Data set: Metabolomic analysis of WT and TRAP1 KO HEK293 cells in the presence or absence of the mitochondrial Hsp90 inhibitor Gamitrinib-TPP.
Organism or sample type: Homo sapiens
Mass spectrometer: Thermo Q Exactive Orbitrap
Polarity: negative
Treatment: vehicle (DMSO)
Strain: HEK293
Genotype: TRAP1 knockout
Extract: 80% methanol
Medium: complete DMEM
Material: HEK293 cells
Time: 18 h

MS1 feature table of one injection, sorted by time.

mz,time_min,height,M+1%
155.010,0.31,4.2e4,-
91.030,0.35,7.2e4,-
127.999,0.42,3.8e4,-
141.023,0.42,3.1e4,-
124.004,0.44,1.1e5,-
155.010,0.49,3.2e4,-
91.030,0.55,6.2e4,-
232.925,0.57,1.8e5,-
127.999,0.64,4.3e4,-
233.979,0.69,2.8e4,-
147.031,0.77,2.8e4,-
91.030,0.80,7.5e4,-
79.030,0.80,2.7e4,-
174.965,0.84,4.4e4,-
155.010,0.89,4.3e4,-
141.012,0.97,3.6e4,-
120.057,1.00,2.3e4,-
127.999,1.02,3.5e4,-
115.007,1.06,2.6e4,-
128.032,1.13,3.4e4,-
314.928,1.15,4.2e4,-
91.030,1.22,8.1e4,-
149.061,1.26,2.5e4,-
155.010,1.31,3.4e4,-
336.964,1.40,2.6e4,-
141.012,1.44,3.9e4,-
155.010,1.46,2.8e4,-
174.965,1.58,4.8e4,-
127.999,1.71,2.6e4,-
286.917,1.71,2.6e4,-
155.010,1.73,2.5e4,-
119.039,1.78,2.3e4,-
155.010,1.82,3.0e4,-
127.999,1.82,2.5e4,-
328.985,1.93,2.5e4,-
747.528,1.95,7.5e4,54
773.547,1.95,3.1e4,58
155.010,1.95,3.0e4,-
305.023,1.95,2.6e4,-
445.354,2.00,6.6e4,-
141.011,2.00,5.3e4,-
136.027,2.00,3.4e4,-
124.999,2.00,2.9e4,-
104.026,2.00,2.7e4,-
150.042,2.00,2.6e4,-
232.925,2.02,1.5e5,-
279.164,2.02,7.3e4,-
146.036,2.02,3.1e4,-
130.041,2.02,2.4e4,-
400.307,2.04,1.3e5,28
91.030,2.04,8.4e4,-
655.558,2.04,8.2e4,41
250.145,2.04,8.0e4,-
491.359,2.04,7.0e4,35
309.174,2.04,5.8e4,-
104.333,2.04,5.7e4,-
118.041,2.04,5.4e4,-
313.079,2.04,4.5e4,-
627.526,2.04,3.7e4,-
127.999,2.04,3.3e4,-
415.307,2.04,3.2e4,-
388.156,2.04,2.8e4,-
124.015,2.04,2.7e4,-
273.128,2.06,1.4e5,35
840.594,2.06,7.0e4,55
388.253,2.06,5.1e4,-
372.276,2.06,5.0e4,-
283.111,2.06,4.9e4,-
814.574,2.06,3.7e4,-
311.296,2.06,3.6e4,-
804.590,2.06,3.5e4,-
149.061,2.06,3.2e4,-
410.237,2.06,3.0e4,-
461.349,2.06,2.8e4,-
764.536,2.06,2.6e4,-
102.031,2.06,2.5e4,-
456.203,2.06,2.5e4,-
375.275,2.08,2.1e5,32
459.203,2.08,7.2e4,-
233.155,2.08,6.9e4,-
309.280,2.08,2.6e4,-
235.134,2.10,1.6e5,17
449.174,2.10,1.5e5,31
818.606,2.10,1.4e5,48
327.233,2.10,1.4e5,24
816.591,2.10,1.3e5,51
790.575,2.10,1.3e5,44
844.625,2.10,9.1e4,56
269.249,2.10,7.8e4,-
866.611,2.10,6.5e4,60
842.609,2.10,6.2e4,62
885.569,2.10,5.9e4,-
463.328,2.10,5.4e4,-
788.560,2.10,4.6e4,-
345.282,2.10,3.5e4,-
413.197,2.10,3.4e4,-
883.553,2.10,3.0e4,-
223.029,2.10,2.6e4,-
279.233,2.12,2.3e5,22
303.233,2.12,1.9e5,21
